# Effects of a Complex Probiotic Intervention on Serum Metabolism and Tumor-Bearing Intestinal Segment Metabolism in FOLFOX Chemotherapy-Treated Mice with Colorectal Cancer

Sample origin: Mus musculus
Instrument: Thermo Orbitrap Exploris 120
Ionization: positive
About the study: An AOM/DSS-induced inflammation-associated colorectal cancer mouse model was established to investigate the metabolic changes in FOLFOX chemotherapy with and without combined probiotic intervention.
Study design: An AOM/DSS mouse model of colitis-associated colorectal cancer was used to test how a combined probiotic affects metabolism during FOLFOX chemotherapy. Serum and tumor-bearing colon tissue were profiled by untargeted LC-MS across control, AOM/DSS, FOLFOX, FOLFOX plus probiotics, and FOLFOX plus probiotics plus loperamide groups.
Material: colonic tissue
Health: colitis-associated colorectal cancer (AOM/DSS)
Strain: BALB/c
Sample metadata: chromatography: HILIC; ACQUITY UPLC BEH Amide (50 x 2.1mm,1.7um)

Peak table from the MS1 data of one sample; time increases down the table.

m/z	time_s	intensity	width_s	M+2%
354.077	212	3.2e6	3	-
310.113	212	3.1e6	3	-
274.092	212	2.3e6	3	-
215.139	212	2.1e6	4	-
256.094	212	1.6e6	5	-
292.103	212	1.5e6	3	-
174.087	212	1.3e6	10	-
234.133	212	1.3e6	3	-
255.145	212	1.2e6	3	-
175.108	212	1.2e6	4	-
406.132	212	1.0e6	7	-
278.076	212	9.3e5	4	-
318.986	212	9.3e5	3	-
379.008	212	9.3e5	3	-
306.159	212	7.3e5	5	-
198.112	212	4.9e5	3	-
232.154	212	4.7e5	3	-
102.055	212	4.1e5	7	-
275.171	212	4.1e5	3	-
400.989	212	3.4e5	2	-
358.197	212	3.1e5	3	-
202.107	212	2.8e5	3	-
74.060	212	2.8e5	13	-
190.119	212	2.6e5	4	-
359.091	213	3.0e6	3	-
253.015	213	2.3e6	3	-
213.022	213	1.9e6	3	-
175.119	213	1.8e6	9	-
101.071	213	1.6e6	3	-
279.051	213	1.5e6	3	-
273.043	213	1.2e6	3	-
244.100	213	1.1e6	3	-
527.143	213	1.1e6	2	-
295.025	213	9.7e5	3	-
260.124	213	9.5e5	5	-
185.032	213	8.6e5	4	-
381.073	213	8.1e5	3	-
522.129	213	6.8e5	3	-
207.014	213	6.5e5	5	-
375.235	213	5.7e5	3	-
204.003	213	5.4e5	3	-
231.109	213	5.3e5	4	-
284.135	213	5.0e5	9	-
151.048	213	4.0e5	2	-
709.345	213	3.9e5	3	-
385.256	213	3.4e5	5	-
444.069	213	3.4e5	3	-
88.112	213	3.3e5	13	-
298.000	213	3.2e5	3	-
152.032	213	3.0e5	3	-
120.011	213	2.7e5	5	-
226.079	213	2.6e5	3	-
88.047	213	1.1e6	3	-
210.112	213	9.9e5	5	-
87.063	213	8.9e5	3	-
486.116	213	4.4e5	3	-
80.049	213	4.3e5	3	-
105.068	213	4.3e5	3	-
276.018	213	2.7e5	8	-
93.082	214	3.9e6	3	-
92.098	214	3.3e6	3	-
150.014	214	1.8e6	5	-
318.065	214	1.5e6	4	-
172.097	214	1.3e6	4	-
277.038	214	7.4e5	4	-
340.047	214	6.1e5	4	-
359.204	214	6.0e5	3	-
128.071	214	3.9e5	10	-
109.102	214	3.6e5	3	-
171.995	214	3.3e5	5	-
444.256	214	3.3e5	3	-
445.089	214	2.9e5	3	-
88.039	214	2.8e5	5	-
424.029	214	2.8e5	4	-
106.050	215	3.8e6	4	-
267.134	215	3.6e6	3	-
177.025	215	3.2e6	7	-
202.144	215	1.6e6	3	-
158.117	215	1.5e6	3	-
276.155	215	1.3e6	3	-
345.076	215	8.8e5	5	-
304.049	215	7.1e5	4	-
203.114	215	6.9e5	7	-
209.128	215	5.6e5	3	-
232.017	215	4.7e5	6	-
147.112	215	4.4e5	9	-
280.092	215	4.4e5	3	-
87.055	215	3.9e5	4	-
205.118	215	3.8e5	8	-
255.978	215	3.5e5	5	-
253.999	215	3.5e5	6	-
212.092	215	3.0e5	3	-
299.020	215	2.9e5	5	-
255.097	215	4.1e6	7	-
745.420	215	3.0e6	3	-
283.083	215	2.4e6	3	-
83.060	215	2.4e6	13	-
244.075	215	2.3e6	3	-
262.128	215	2.0e6	3	-
261.101	215	1.8e6	3	-
114.066	215	1.6e6	13	-
288.228	215	1.4e6	3	-
297.144	215	1.2e6	3	-
258.110	215	1.2e6	3	-
89.107	215	1.2e6	13	-
116.070	215	1.2e6	13	-
247.129	215	1.1e6	3	-
74.096	215	9.2e5	13	-
218.150	215	8.3e5	6	-
144.982	215	8.1e5	12	-
123.055	215	7.8e5	7	-
299.057	215	7.6e5	3	-
145.097	215	6.7e5	3	-
220.106	215	6.6e5	3	-
304.198	215	6.3e5	3	-
131.081	215	5.7e5	3	-
156.149	215	5.4e5	13	-
179.111	215	4.5e5	11	-
217.154	215	4.3e5	3	-
146.980	215	4.1e5	12	-
236.113	215	4.1e5	8	-
337.981	215	3.7e5	6	-
260.197	215	3.6e5	6	-
238.999	215	3.5e5	5	-
243.170	215	3.2e5	4	-
90.091	215	3.0e5	15	-
216.134	215	2.9e5	5	-
84.081	215	2.8e5	13	-
170.092	216	2.9e6	5	-
182.081	216	2.5e6	3	-
231.170	216	2.5e6	3	-
95.060	216	1.5e6	5	-
257.161	216	1.4e6	4	-
174.112	216	1.1e6	3	-
213.098	216	8.4e5	13	-
312.155	216	4.3e5	3	-
519.771	216	3.6e5	3	-
120.097	216	2.8e5	4	-
147.114	217	1.1e6	3	-
301.151	217	7.4e5	3	-
171.113	217	6.6e5	3	-
338.182	217	4.3e5	5	-
270.120	217	3.8e5	5	-
295.129	217	3.7e5	3	-
166.086	217	3.7e5	5	-
200.128	217	2.7e5	9	-
196.097	218	7.3e5	4	-
186.149	218	4.6e5	3	-
371.113	218	4.2e5	3	-
226.107	218	3.9e5	4	-
277.151	218	3.8e5	4	-
210.076	218	3.1e5	3	-
361.942	218	2.8e5	5	-
389.215	218	2.8e5	3	-
913.992	218	2.7e5	3	-
295.970	218	2.6e5	6	-
174.149	218	1.6e6	3	-
171.088	218	1.5e6	3	-
172.133	218	1.0e6	4	-
188.128	218	6.7e5	3	-
193.101	218	5.1e5	3	-
246.181	218	4.5e5	3	-
260.027	218	4.2e5	3	-
157.083	218	3.5e5	11	-
233.113	218	3.4e5	3	-
238.045	218	3.4e5	3	-
345.224	218	3.4e5	4	-
228.997	218	3.3e5	3	-
177.123	218	2.6e5	13	-
216.063	218	2.6e5	3	-
385.129	219	2.1e6	3	-
72.081	219	1.8e6	13	-
190.107	219	1.7e6	3	-
213.123	219	1.2e6	9	-
107.967	219	6.0e5	13	-
91.050	219	4.7e5	5	-
281.106	219	4.1e5	3	-
442.277	219	4.0e5	3	-
329.218	219	3.4e5	5	-
284.160	219	3.3e5	5	-
224.092	219	3.2e5	4	-
204.134	219	2.8e5	3	-
184.133	220	8.6e5	7	-
250.129	220	5.8e5	2	-
289.187	220	3.0e5	5	-
365.069	220	1.7e6	4	-
434.128	220	1.4e6	3	-
100.076	220	1.3e6	5	-
362.095	221	2.8e6	4	-
622.172	221	2.3e6	3	-
559.177	221	1.1e6	3	-
417.235	222	3.7e6	3	-
579.683	222	3.1e6	3	-
545.181	222	2.0e6	3	-
86.096	222	9.9e5	5	-
446.159	222	6.4e5	5	-
86.098	222	5.6e5	5	-
71.074	222	4.4e5	4	-
134.300	222	3.8e5	3	-
125.001	222	3.4e6	5	-
